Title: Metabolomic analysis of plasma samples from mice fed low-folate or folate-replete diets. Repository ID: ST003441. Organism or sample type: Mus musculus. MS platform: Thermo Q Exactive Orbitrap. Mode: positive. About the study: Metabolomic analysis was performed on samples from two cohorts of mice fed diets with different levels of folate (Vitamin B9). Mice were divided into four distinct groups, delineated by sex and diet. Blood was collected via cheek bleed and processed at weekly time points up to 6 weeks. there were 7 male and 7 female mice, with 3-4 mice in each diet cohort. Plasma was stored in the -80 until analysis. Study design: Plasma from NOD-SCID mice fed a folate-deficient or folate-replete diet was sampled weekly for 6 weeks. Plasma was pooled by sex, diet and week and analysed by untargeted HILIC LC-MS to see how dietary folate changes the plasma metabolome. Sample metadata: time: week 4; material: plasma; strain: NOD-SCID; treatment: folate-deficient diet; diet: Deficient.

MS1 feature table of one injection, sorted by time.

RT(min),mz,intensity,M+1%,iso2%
9.55,226.180,8.9e4,-,-
9.57,219.134,1.8e5,-,-
9.57,226.116,1.4e5,-,-
9.57,318.939,1.2e5,-,-
9.59,781.614,1.8e5,-,-
9.59,150.027,1.7e5,-,-
9.59,74.060,1.1e5,-,-
9.59,170.093,8.9e4,-,-
9.59,99.055,8.5e4,-,-
9.61,144.066,8.2e4,-,-
9.63,227.114,4.5e5,-,-
9.63,781.764,2.3e5,-,-
9.63,853.245,2.2e5,75,-
9.63,744.824,1.8e5,-,-
9.63,781.712,1.8e5,-,-
9.63,970.143,1.6e5,118,-
9.63,781.961,1.5e5,-,-
9.63,190.071,8.0e4,-,-
9.65,710.740,1.7e5,-,-
9.65,708.371,1.3e5,-,-
9.65,219.175,1.1e5,-,-
9.65,750.154,9.9e4,-,-
9.65,242.125,9.8e4,-,-
9.67,873.526,1.8e5,-,-
9.67,822.752,1.5e5,-,-
9.67,126.066,9.9e4,-,-
9.69,873.930,1.9e5,-,-
9.69,244.079,1.1e5,-,-
9.69,140.082,1.0e5,-,-
9.71,261.121,1.1e5,-,-
9.71,241.080,1.0e5,-,-
9.71,304.899,9.0e4,-,-
9.73,599.614,2.4e5,-,-
9.73,899.418,1.3e5,-,-
9.73,676.174,1.3e5,-,-
9.73,606.942,1.3e5,132,-
9.73,142.086,1.2e5,-,-
9.73,171.138,1.1e5,-,-
9.73,212.112,1.0e5,-,-
9.73,157.074,9.3e4,-,-
9.73,156.138,8.1e4,-,-
9.75,968.696,2.4e5,-,-
9.75,873.730,1.6e5,-,-
9.75,252.049,1.5e5,-,-
9.75,164.067,1.1e5,-,-
9.77,204.134,4.3e5,-,-
9.77,399.144,3.3e5,-,-
9.77,245.161,2.6e5,-,-
9.77,781.660,1.5e5,-,-
9.77,758.776,1.1e5,-,-
9.77,158.081,8.2e4,-,-
9.79,150.014,3.9e5,-,-
9.79,76.039,3.7e5,-,-
9.79,803.350,2.8e5,-,-
9.79,88.039,2.7e5,-,-
9.79,599.949,2.6e5,-,-
9.79,744.727,2.0e5,-,-
9.79,910.196,2.0e5,-,-
9.79,288.075,1.6e5,-,-
9.79,251.054,1.5e5,-,-
9.79,809.585,1.4e5,-,-
9.81,898.918,1.8e5,-,-
9.81,680.139,1.7e5,-,-
9.81,329.149,1.7e5,-,-
9.81,154.021,1.0e5,-,-
9.81,190.050,9.4e4,-,-
9.81,219.196,8.0e4,-,-
9.83,803.526,1.3e5,-,-
9.83,164.091,9.5e4,-,-
9.85,803.584,2.5e5,-,-
9.85,683.360,1.7e5,-,-
9.85,123.055,1.5e5,-,-
9.87,750.441,2.9e5,-,-
9.87,81.045,1.0e5,-,-
9.89,873.628,2.3e5,-,-
9.89,198.038,1.6e5,-,-
9.89,107.065,1.5e5,-,-
9.89,192.024,1.4e5,-,-
9.89,710.695,1.4e5,-,-
9.89,149.059,1.2e5,-,-
9.89,106.086,9.8e4,-,-
9.91,803.408,4.7e5,-,-
9.91,853.305,4.1e5,-,-
9.91,387.190,3.7e5,-,-
9.91,853.684,2.7e5,-,-
9.91,409.172,2.6e5,-,-
9.91,873.428,2.4e5,-,-
9.91,89.055,2.2e5,-,-
9.91,207.124,2.0e5,-,-
9.91,710.967,1.8e5,-,-
9.93,129.066,1.2e5,-,-
9.93,219.174,1.1e5,-,-
9.95,212.087,4.7e5,-,-
9.95,177.100,4.4e5,-,-
9.95,200.103,4.3e5,-,-
9.95,130.098,3.8e5,-,-
9.95,133.097,3.6e5,-,-
9.95,373.180,2.3e5,-,-
9.95,968.364,2.3e5,-,-
9.95,181.058,2.1e5,-,-
9.95,158.093,2.0e5,-,-
9.95,910.328,1.8e5,-,-
9.95,199.082,1.8e5,-,-
9.95,142.050,1.8e5,-,-
9.95,153.064,1.6e5,-,-
9.95,236.041,1.6e5,-,-
9.95,205.086,1.5e5,-,-
9.95,254.080,1.3e5,-,-
9.95,231.124,1.1e5,-,-
9.95,270.148,9.7e4,-,-
9.95,758.887,9.1e4,-,-
9.97,160.074,3.3e5,-,-
9.97,249.108,2.8e5,-,-
9.97,710.876,2.4e5,-,-
9.97,744.681,2.1e5,-,-
9.97,853.621,1.9e5,-,-
9.97,758.941,1.7e5,-,-
9.99,803.290,2.9e5,-,-
9.99,853.370,2.8e5,-,-
9.99,123.964,1.7e5,-,-
9.99,781.863,1.6e5,-,-
9.99,246.145,1.5e5,-,-
9.99,822.802,1.3e5,-,-
10.01,176.111,2.1e5,-,-
10.01,74.060,1.1e5,-,-
10.03,910.395,1.6e5,-,-
10.03,285.119,1.3e5,-,-
10.03,125.107,1.2e5,-,-
10.03,217.107,1.1e5,-,-
10.03,734.567,9.4e4,-,-
10.05,103.955,3.0e5,-,-
10.05,237.911,1.7e5,-,-
10.05,134.045,1.5e5,-,-
10.07,183.019,2.4e5,-,-
10.07,290.269,1.8e5,-,-
10.07,313.176,1.7e5,-,-
10.09,803.172,1.9e5,-,-
10.09,184.058,1.6e5,-,-
10.09,125.090,1.3e5,-,-
10.09,92.046,1.2e5,-,-
10.09,357.122,1.2e5,-,-
10.09,173.117,1.0e5,-,-
10.09,147.984,8.9e4,-,-
10.11,710.784,2.2e5,-,-
10.11,803.468,2.0e5,-,-
10.11,365.105,1.6e5,-,-
10.11,910.260,1.4e5,-,-
10.13,74.096,3.2e5,-,-
10.13,243.109,2.5e5,-,-
10.13,251.000,9.3e4,-,-
10.13,199.169,9.1e4,-,-
10.13,119.090,8.6e4,-,-
10.15,212.178,1.7e5,-,-
10.15,968.584,1.4e5,-,-
10.15,195.003,1.3e5,-,-
10.15,173.021,1.2e5,-,-
10.17,674.857,1.2e5,-,-
10.19,803.231,2.6e5,-,-
10.19,809.584,1.1e5,-,-
10.21,212.085,4.6e5,-,-
10.21,270.101,1.4e5,-,-
10.21,98.984,1.0e5,-,-
10.21,156.138,1.0e5,-,-
10.21,780.549,9.4e4,-,-
10.21,163.075,8.4e4,-,-
10.21,90.055,8.2e4,-,-
10.21,208.191,8.1e4,-,-
10.21,101.071,8.0e4,-,-
10.21,82.014,7.8e4,-,-
10.23,123.040,2.9e5,-,-
10.23,781.811,2.7e5,-,-
10.23,447.347,8.3e4,-,-
10.25,286.151,4.3e5,-,-
10.25,212.033,9.8e4,-,-
10.27,873.528,1.3e5,-,-
10.27,758.884,1.2e5,-,-
10.27,140.082,9.3e4,-,-
10.29,853.495,3.7e5,-,-
10.29,910.529,1.7e5,-,-
10.29,278.903,1.5e5,-,-
10.29,126.066,9.2e4,-,-
10.29,708.422,8.0e4,-,-
10.31,744.727,2.6e5,-,-
10.31,144.928,1.8e5,-,-
10.31,781.712,1.3e5,-,-
10.31,314.075,1.0e5,-,-
10.31,166.071,9.7e4,-,-
10.31,320.083,9.4e4,-,-
10.31,853.839,9.2e4,-,-
10.31,781.664,9.1e4,-,-
10.31,226.180,8.7e4,-,-
10.31,175.090,8.0e4,-,-
10.33,252.049,1.9e5,-,-
10.33,192.033,1.9e5,-,-
10.33,758.663,1.8e5,-,-
10.33,910.597,1.4e5,-,-
10.33,146.027,9.0e4,-,-
10.33,193.159,7.9e4,-,-
10.33,277.199,7.8e4,-,-
10.33,244.933,6.7e4,-,-
10.33,227.064,6.5e4,-,-
10.35,327.127,1.4e5,-,-
10.35,240.142,7.8e4,-,-
10.35,151.097,6.8e4,-,-
10.35,140.959,6.5e4,-,-
10.37,853.557,2.3e5,-,-
10.37,391.960,1.8e5,-,-
10.37,322.910,1.0e5,-,-
10.37,718.839,9.9e4,-,-
10.37,434.334,9.3e4,-,-
10.37,158.081,9.1e4,-,-
10.37,81.045,9.0e4,-,-
10.37,397.915,6.1e4,-,-
10.37,189.149,5.9e4,-,-
10.37,127.050,5.9e4,-,-
10.39,710.829,2.5e5,-,-
10.39,758.773,1.7e5,-,-
10.39,261.121,1.7e5,-,-
10.39,750.297,1.3e5,-,-
10.39,163.133,1.1e5,-,-
10.41,744.583,2.9e5,-,-
10.41,758.718,2.2e5,-,-
10.41,176.067,2.1e5,-,-
10.41,744.631,1.9e5,-,-
10.41,873.429,1.5e5,-,-
10.41,400.887,1.5e5,-,-
10.41,332.156,1.3e5,-,-
10.41,406.203,7.4e4,-,-
10.41,128.071,7.3e4,-,-
10.41,128.082,7.2e4,-,-
10.41,154.086,6.4e4,-,-
10.43,396.915,2.3e5,-,-
10.43,759.636,1.2e5,-,-
10.43,190.107,1.0e5,-,-
10.45,803.348,2.5e5,-,-
10.45,245.113,1.7e5,-,-
10.45,157.097,1.5e5,-,-
10.45,822.964,1.1e5,-,-
10.47,304.899,1.5e5,-,-
10.47,218.936,8.6e4,-,-
10.49,683.175,1.6e5,-,-
10.49,679.881,1.2e5,-,-
10.49,97.991,1.1e5,-,-
10.49,683.775,1.0e5,-,-
10.49,718.786,8.9e4,-,-
10.49,743.643,8.0e4,-,-
10.49,421.173,7.1e4,-,-
10.49,393.290,5.9e4,-,-
10.51,822.801,9.6e4,-,-
10.51,82.014,8.0e4,-,-
10.51,353.207,6.3e4,-,-
10.53,803.289,2.1e5,-,-
10.53,803.112,1.1e5,-,-
10.53,563.997,6.5e4,-,-
10.55,759.304,2.8e5,-,-
10.55,910.530,1.5e5,-,-
10.55,146.165,8.5e4,-,-
10.55,236.081,6.8e4,-,-
10.57,803.467,2.4e5,-,-
10.57,382.876,1.7e5,-,-
10.57,803.526,1.2e5,-,-
10.57,710.920,1.1e5,-,-
10.57,234.918,1.1e5,-,-
10.57,231.098,9.5e4,-,-
10.59,405.199,3.3e5,-,-
10.59,759.414,1.9e5,-,-
10.59,232.141,1.6e5,-,-
10.59,683.675,1.5e5,-,-
10.59,853.966,1.3e5,-,-
10.59,854.341,8.5e4,-,-
10.59,81.045,7.7e4,-,-
10.59,832.580,7.3e4,-,-
10.59,474.893,6.9e4,-,-
10.59,237.196,6.2e4,-,-
10.61,309.165,4.4e5,-,-
10.61,853.555,2.6e5,-,-
10.61,683.374,2.4e5,-,-
10.61,853.621,2.0e5,-,-
10.61,314.123,1.5e5,-,-
10.61,291.155,1.1e5,-,-
10.61,814.686,9.6e4,-,-
10.61,161.096,7.5e4,-,-
10.61,284.995,7.2e4,-,-
10.61,331.147,6.8e4,-,-
10.63,263.013,4.0e5,-,-
10.63,193.095,2.4e5,-,-
10.63,245.038,2.3e5,-,-
10.63,683.576,1.9e5,-,-
10.63,262.139,1.4e5,-,-
10.63,352.909,1.3e5,-,-
10.63,267.020,1.2e5,-,-
10.63,136.062,1.0e5,-,-
10.63,208.155,6.9e4,-,-
10.65,212.087,4.2e5,-,-
10.65,249.045,1.7e5,-,-
10.65,710.875,1.5e5,-,-
10.65,710.830,1.3e5,-,-
10.65,823.012,1.2e5,-,-
10.65,212.112,7.9e4,-,-
10.65,102.091,5.7e4,-,-
10.67,251.054,2.1e5,-,-
10.67,759.192,1.9e5,-,-
10.67,744.678,1.6e5,-,-
10.67,758.604,8.3e4,-,-
10.67,99.055,7.0e4,-,-
10.67,137.096,6.6e4,-,-
10.69,190.993,2.3e5,-,-
10.69,758.829,2.1e5,-,-
10.69,295.150,1.9e5,-,-
10.69,744.488,1.9e5,-,-
10.69,683.272,1.8e5,-,-
10.69,781.711,1.2e5,-,-
10.69,384.221,8.5e4,-,-
10.69,734.567,8.3e4,-,-
10.69,708.135,8.3e4,-,-
10.69,192.131,8.2e4,-,-
10.71,212.179,1.4e5,-,-
10.71,164.067,1.3e5,-,-
10.71,208.191,9.0e4,-,-
10.71,160.097,7.9e4,-,-
10.71,141.051,7.7e4,-,-
10.73,759.080,2.6e5,-,-
10.73,853.369,2.0e5,-,-
10.73,854.091,1.6e5,-,-
10.73,298.137,1.5e5,-,-
10.73,262.103,1.4e5,-,-
10.73,910.263,1.2e5,-,-
10.75,232.165,1.2e5,-,-
10.75,853.839,1.2e5,-,-
10.75,172.153,9.8e4,-,-
10.77,853.430,1.9e5,-,-
10.79,147.113,1.3e5,-,-
10.83,193.134,1.6e5,-,-
10.87,721.269,2.1e5,-,-
10.91,203.053,3.7e5,-,-
10.91,223.075,2.7e5,-,-
10.93,276.119,9.3e4,-,-
10.95,176.962,1.8e5,-,-
10.95,173.154,1.7e5,-,-
10.97,220.925,3.0e5,-,-
10.99,759.192,1.6e5,-,-
10.99,300.891,1.3e5,-,-
11.01,704.576,2.9e5,-,-
11.01,134.118,1.5e5,-,-
11.03,755.553,1.9e5,-,-
11.03,811.666,1.2e5,-,-
11.05,164.930,2.2e5,-,-
11.07,142.948,3.7e5,-,-
11.07,755.715,3.1e5,-,-
11.07,759.306,2.2e5,-,-
11.07,203.007,1.2e5,-,-
11.11,755.687,2.4e5,-,-
11.12,735.699,3.4e5,-,-
11.14,233.161,4.8e5,-,-
11.14,218.150,2.2e5,-,-
11.14,736.783,2.0e5,-,-
11.14,774.955,2.0e5,-,-
11.18,735.723,4.1e5,-,-
11.18,776.596,3.4e5,-,-
11.18,212.086,2.4e5,-,-
11.18,762.592,1.9e5,-,-
11.20,735.988,2.3e5,-,-
11.20,779.022,1.9e5,-,-
11.20,753.263,1.9e5,-,-
11.22,295.150,3.8e5,-,-
11.22,291.155,1.9e5,-,-
11.26,755.190,3.1e5,-,-
11.28,735.800,3.8e5,-,-
11.30,175.144,4.0e5,-,-
11.30,291.130,3.2e5,-,-
11.30,205.118,3.0e5,-,-
11.30,798.840,2.9e5,-,-
11.30,234.145,2.8e5,-,-
11.30,717.118,2.1e5,-,-
11.32,717.089,2.1e5,-,-
11.34,798.668,3.8e5,-,-
11.34,847.134,1.9e5,-,-
11.34,835.603,1.6e5,-,-
11.36,716.832,1.9e5,-,-
11.38,817.770,1.7e5,-,-
11.40,776.568,3.1e5,-,-
11.40,236.073,2.1e5,-,-
11.44,716.857,3.4e5,-,-
11.44,798.725,3.0e5,-,-
11.44,873.539,2.7e5,-,-
11.46,798.784,3.0e5,-,-
11.48,254.161,2.8e5,-,-
11.48,822.096,2.0e5,-,-
11.50,821.743,2.2e5,106,-
11.50,734.566,2.2e5,-,-
11.52,755.741,3.3e5,-,-
11.52,797.171,1.8e5,-,-
11.54,449.077,3.0e5,-,-
11.54,776.839,2.5e5,-,-
11.54,901.624,2.4e5,-,-
11.54,755.113,1.5e5,-,-
11.56,430.098,2.5e5,-,-
11.58,755.769,3.6e5,-,-
11.62,370.073,3.3e5,-,-
11.62,277.103,1.4e5,-,-
